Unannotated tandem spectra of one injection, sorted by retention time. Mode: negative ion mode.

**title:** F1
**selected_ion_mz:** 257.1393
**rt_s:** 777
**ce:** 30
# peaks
87.0091 = 54%
137.0614 = 43%
139.0764 = 36%
143.0721 = 31%
233.0044 = 36%
257.1410 = 100%

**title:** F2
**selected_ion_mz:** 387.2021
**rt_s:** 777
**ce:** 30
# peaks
59.0138 = 100%
141.0172 = 72%
171.1489 = 20%
387.2050 = 51%

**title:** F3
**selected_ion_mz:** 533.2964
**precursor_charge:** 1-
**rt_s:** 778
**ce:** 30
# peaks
59.0139 = 100%
158.9738 = 67%
282.9185 = 55%
310.6852 = 65%

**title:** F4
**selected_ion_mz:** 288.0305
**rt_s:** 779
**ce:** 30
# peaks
59.0138 = 100%
185.9635 = 5%
203.9729 = 12%
227.9728 = 16%
228.9797 = 3%

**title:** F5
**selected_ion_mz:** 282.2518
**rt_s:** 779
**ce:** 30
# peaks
50.2517 = 7%
51.6282 = 7%
60.7754 = 7%
111.1552 = 8%
201.0250 = 11%
282.2519 = 100%

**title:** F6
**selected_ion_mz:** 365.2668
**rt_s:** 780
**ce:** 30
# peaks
88.2375 = 21%
124.5679 = 21%
184.5388 = 20%
230.8417 = 25%
283.2646 = 100%
365.2680 = 22%

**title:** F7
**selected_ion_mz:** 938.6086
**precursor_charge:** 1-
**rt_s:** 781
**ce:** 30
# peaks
112.9128 = 5%
141.0168 = 100%
175.0553 = 4%
279.2328 = 8%

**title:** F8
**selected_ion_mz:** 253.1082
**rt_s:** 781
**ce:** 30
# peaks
177.8725 = 16%
209.1546 = 100%

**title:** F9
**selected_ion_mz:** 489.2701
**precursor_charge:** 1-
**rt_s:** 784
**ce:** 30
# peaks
59.0139 = 100%
73.0821 = 46%
87.0092 = 81%
97.0661 = 61%
183.1808 = 46%
489.2771 = 78%

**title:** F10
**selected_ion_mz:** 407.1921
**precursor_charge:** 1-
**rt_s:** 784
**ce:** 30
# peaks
50.9690 = 97%
59.0139 = 100%
75.0462 = 87%
87.0088 = 94%
99.0443 = 93%
266.2163 = 85%
319.8735 = 100%

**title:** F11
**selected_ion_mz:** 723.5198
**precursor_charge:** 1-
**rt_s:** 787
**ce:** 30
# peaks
87.0087 = 100%
110.5827 = 87%
354.1961 = 87%
599.5322 = 94%

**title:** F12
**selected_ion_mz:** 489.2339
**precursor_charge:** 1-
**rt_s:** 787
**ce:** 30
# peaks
59.0137 = 100%
87.0087 = 43%
345.3205 = 29%
402.7654 = 29%

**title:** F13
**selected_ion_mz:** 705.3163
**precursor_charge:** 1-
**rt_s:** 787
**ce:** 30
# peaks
74.9297 = 21%
74.9363 = 19%
96.9184 = 20%
140.0102 = 27%
255.2342 = 27%
256.2372 = 38%
267.2340 = 84%
268.2369 = 100%
269.2408 = 61%
477.5792 = 21%
486.7088 = 25%
509.0546 = 24%
559.1542 = 21%
561.2029 = 89%
629.2684 = 73%
645.2999 = 67%

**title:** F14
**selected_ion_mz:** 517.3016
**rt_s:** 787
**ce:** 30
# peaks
59.0138 = 100%
98.9641 = 24%
113.0609 = 24%
117.0299 = 26%

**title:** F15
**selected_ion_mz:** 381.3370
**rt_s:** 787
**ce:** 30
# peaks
67.2439 = 11%
86.6466 = 11%
185.6494 = 13%
252.6332 = 11%
381.3351 = 100%

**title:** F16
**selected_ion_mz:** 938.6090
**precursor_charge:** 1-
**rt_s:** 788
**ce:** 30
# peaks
141.0170 = 100%
198.0156 = 11%
213.2352 = 11%
410.6879 = 13%

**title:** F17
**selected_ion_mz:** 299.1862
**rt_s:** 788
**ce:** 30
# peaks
59.0139 = 100%
77.0341 = 28%
87.0087 = 58%
97.0665 = 29%
126.0332 = 30%
299.1899 = 97%

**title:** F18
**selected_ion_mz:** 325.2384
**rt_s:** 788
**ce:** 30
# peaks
281.2485 = 42%
325.2376 = 100%

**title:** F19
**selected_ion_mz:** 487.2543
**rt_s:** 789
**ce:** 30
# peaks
59.0139 = 100%
87.0086 = 40%
113.0606 = 41%
285.9602 = 32%
447.2481 = 33%

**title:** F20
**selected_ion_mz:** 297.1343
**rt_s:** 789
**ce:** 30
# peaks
59.0138 = 98%
216.1794 = 100%
256.2054 = 86%
289.8159 = 76%
297.1322 = 76%

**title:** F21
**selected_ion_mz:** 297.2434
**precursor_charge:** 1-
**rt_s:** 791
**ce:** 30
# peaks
222.0951 = 3%
297.2430 = 100%

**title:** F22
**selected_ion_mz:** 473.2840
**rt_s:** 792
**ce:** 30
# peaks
59.0139 = 36%
62.6375 = 7%
87.0090 = 11%
134.3630 = 6%
473.2829 = 100%

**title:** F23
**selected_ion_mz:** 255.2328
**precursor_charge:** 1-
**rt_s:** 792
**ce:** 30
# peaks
87.0088 = 1%
255.2326 = 100%

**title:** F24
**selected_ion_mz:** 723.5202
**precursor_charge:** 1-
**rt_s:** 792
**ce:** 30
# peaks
79.0883 = 100%
119.0583 = 96%
151.1641 = 91%
289.6646 = 96%
366.5949 = 94%

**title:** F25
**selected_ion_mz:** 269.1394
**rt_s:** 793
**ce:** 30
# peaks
59.0137 = 71%
269.1424 = 100%

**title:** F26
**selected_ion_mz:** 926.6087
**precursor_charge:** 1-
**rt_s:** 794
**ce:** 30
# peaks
141.0170 = 100%
142.0203 = 1%
281.2487 = 8%
770.5706 = 3%

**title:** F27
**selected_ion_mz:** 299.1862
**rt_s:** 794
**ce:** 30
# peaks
59.0138 = 55%
69.9953 = 22%
87.0089 = 48%
113.0597 = 31%
173.9624 = 23%
217.0035 = 29%
231.9319 = 28%
264.1147 = 26%
281.2135 = 24%
299.1898 = 100%

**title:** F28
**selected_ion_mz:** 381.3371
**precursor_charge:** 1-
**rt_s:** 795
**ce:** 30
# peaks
76.1303 = 17%
119.8885 = 16%
277.7763 = 15%
381.3321 = 100%

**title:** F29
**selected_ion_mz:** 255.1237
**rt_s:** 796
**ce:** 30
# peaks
87.0086 = 100%
255.1237 = 91%

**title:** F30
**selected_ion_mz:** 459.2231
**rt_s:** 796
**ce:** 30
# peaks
59.0139 = 100%
113.0599 = 20%
114.1063 = 22%
459.2299 = 54%

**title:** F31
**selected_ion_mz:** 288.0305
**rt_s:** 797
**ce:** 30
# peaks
59.0138 = 100%
185.9630 = 4%
203.9730 = 10%
227.9726 = 17%
228.9813 = 4%

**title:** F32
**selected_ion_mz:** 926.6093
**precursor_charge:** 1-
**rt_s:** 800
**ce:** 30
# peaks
141.0169 = 100%
178.0498 = 3%
213.7741 = 3%
281.2501 = 8%
392.9070 = 3%
643.5067 = 3%
660.8244 = 3%
792.5697 = 3%

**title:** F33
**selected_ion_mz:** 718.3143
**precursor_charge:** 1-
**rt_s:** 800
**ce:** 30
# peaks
255.2349 = 100%
281.2476 = 67%
306.0156 = 71%
687.8047 = 86%

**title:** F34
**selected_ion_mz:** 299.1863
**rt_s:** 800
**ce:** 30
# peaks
59.0137 = 77%
99.0445 = 28%
126.0302 = 29%
217.0040 = 81%
299.1889 = 100%

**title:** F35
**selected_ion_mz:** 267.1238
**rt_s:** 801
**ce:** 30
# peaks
53.0927 = 97%
64.1738 = 84%
105.6356 = 100%
204.2439 = 82%

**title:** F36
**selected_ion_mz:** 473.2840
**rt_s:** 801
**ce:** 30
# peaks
59.0138 = 33%
87.0087 = 9%
159.0646 = 8%
473.2829 = 100%

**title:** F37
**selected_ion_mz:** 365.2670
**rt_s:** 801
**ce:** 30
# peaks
51.6970 = 20%
58.4876 = 23%
64.1700 = 19%
79.7826 = 21%
107.5410 = 23%
146.6323 = 21%
283.2656 = 100%

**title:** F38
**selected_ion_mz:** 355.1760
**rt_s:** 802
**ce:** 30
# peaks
54.0514 = 49%
59.0139 = 100%
66.0998 = 48%
87.0092 = 76%
355.1725 = 56%

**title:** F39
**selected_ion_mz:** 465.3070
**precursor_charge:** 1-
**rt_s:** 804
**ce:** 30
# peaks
59.0139 = 100%
61.9883 = 57%
119.0892 = 24%
129.0075 = 25%

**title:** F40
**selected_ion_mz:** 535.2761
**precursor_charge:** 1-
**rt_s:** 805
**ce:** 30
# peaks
59.0138 = 100%
61.9885 = 88%
105.1010 = 52%

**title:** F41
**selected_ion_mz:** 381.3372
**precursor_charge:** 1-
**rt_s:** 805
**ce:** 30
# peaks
61.9880 = 25%
64.0370 = 20%
73.0417 = 24%
217.0036 = 56%
381.3333 = 100%

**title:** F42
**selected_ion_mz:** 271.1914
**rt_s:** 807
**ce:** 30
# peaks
57.0346 = 61%
59.0138 = 84%
87.0086 = 48%
183.1034 = 55%
227.1291 = 57%
271.1932 = 100%

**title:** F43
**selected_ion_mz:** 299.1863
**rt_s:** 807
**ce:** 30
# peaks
59.0139 = 58%
87.0087 = 41%
217.0028 = 100%
299.1891 = 69%

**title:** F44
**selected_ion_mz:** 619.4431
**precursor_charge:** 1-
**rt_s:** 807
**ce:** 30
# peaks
68.5657 = 76%
88.4628 = 92%
100.9337 = 100%
199.4671 = 86%

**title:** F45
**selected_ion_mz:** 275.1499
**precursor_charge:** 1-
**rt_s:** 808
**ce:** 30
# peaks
56.0661 = 28%
59.0139 = 67%
95.0506 = 28%
105.0171 = 22%
275.1519 = 100%

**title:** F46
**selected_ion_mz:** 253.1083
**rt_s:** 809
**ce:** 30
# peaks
54.8935 = 28%
167.8202 = 24%
171.1028 = 35%
209.1551 = 100%
214.1570 = 22%
214.9113 = 25%

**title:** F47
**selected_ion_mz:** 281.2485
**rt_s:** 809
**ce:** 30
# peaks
237.1854 = 1%
281.2487 = 100%

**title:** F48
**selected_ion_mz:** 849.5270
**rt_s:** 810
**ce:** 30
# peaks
113.2805 = 68%
147.4735 = 68%
158.9757 = 72%
198.2970 = 70%
224.2298 = 72%
237.4953 = 62%
301.2196 = 100%

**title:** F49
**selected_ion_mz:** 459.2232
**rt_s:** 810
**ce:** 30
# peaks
59.0138 = 100%
99.1384 = 32%
128.9725 = 23%
172.8811 = 31%
182.8854 = 27%
397.1087 = 30%
397.7015 = 27%
459.2273 = 63%

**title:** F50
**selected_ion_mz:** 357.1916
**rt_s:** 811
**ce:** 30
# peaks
59.0138 = 100%
87.0092 = 54%
113.0617 = 52%
143.0702 = 61%
215.8552 = 35%
216.9220 = 37%
297.1717 = 44%
338.8956 = 36%
357.1888 = 58%

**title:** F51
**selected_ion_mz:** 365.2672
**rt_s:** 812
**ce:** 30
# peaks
58.9727 = 18%
59.0138 = 35%
60.9907 = 19%
283.2632 = 100%

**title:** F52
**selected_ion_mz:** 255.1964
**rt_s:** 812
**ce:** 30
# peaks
87.0087 = 8%
255.1970 = 100%

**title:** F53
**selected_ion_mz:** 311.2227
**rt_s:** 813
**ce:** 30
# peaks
59.0136 = 48%
311.2221 = 100%

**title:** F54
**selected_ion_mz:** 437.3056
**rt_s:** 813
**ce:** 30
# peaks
61.9884 = 54%
121.0296 = 28%
167.9267 = 22%
191.9861 = 19%
205.1604 = 58%
262.9245 = 18%
437.3024 = 100%

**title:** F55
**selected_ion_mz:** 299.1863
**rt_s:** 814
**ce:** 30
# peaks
59.0139 = 71%
87.0090 = 37%
167.8899 = 24%
217.0037 = 91%
299.1898 = 100%

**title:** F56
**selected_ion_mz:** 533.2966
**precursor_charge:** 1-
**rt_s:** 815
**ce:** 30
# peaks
59.0136 = 100%
61.9881 = 60%
65.9436 = 66%
87.0086 = 65%
100.9335 = 73%
340.3552 = 63%

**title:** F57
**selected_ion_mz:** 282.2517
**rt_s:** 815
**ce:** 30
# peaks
50.6302 = 7%
51.3598 = 8%
52.0931 = 7%
73.5641 = 7%
77.1073 = 8%
154.6058 = 7%
158.2199 = 7%
201.0252 = 9%
282.2518 = 100%

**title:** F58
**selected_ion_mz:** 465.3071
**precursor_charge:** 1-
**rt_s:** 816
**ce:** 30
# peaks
59.0139 = 100%
61.9883 = 67%
91.9542 = 23%
94.9646 = 25%
121.0288 = 28%
193.8329 = 26%
405.2880 = 26%

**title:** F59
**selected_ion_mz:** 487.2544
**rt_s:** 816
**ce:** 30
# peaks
56.2559 = 43%
59.0140 = 100%
59.2769 = 43%
82.5571 = 37%
267.3333 = 42%
267.5700 = 36%

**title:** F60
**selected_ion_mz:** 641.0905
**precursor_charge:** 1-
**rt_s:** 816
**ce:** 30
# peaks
94.9974 = 100%
102.8957 = 72%
143.1276 = 60%
173.0255 = 73%

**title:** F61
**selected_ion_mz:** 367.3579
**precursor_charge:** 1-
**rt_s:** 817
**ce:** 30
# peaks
138.1494 = 26%
183.1089 = 27%
367.3609 = 100%

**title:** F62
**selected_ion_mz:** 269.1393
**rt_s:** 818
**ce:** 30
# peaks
104.9966 = 100%

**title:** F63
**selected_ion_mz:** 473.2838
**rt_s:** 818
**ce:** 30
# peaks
59.0139 = 34%
373.9227 = 10%
386.0777 = 8%
407.8878 = 8%
473.2832 = 100%

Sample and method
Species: Caenorhabditis elegans
Acquired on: Thermo Orbitrap ID-X Tribrid
Sample: material: whole worms (day 1 adults); method: negative mode lipidomics, C18; medium: NGM plates with OP50, 51 mM NaCl; genotype: osm-8(dr170) mutant; time: day 1 adult; chromatography: Reversed phase; Thermo Accucore Vanquish C18+ UHPLC (100 x 2.1mm, 1.5um)
Title: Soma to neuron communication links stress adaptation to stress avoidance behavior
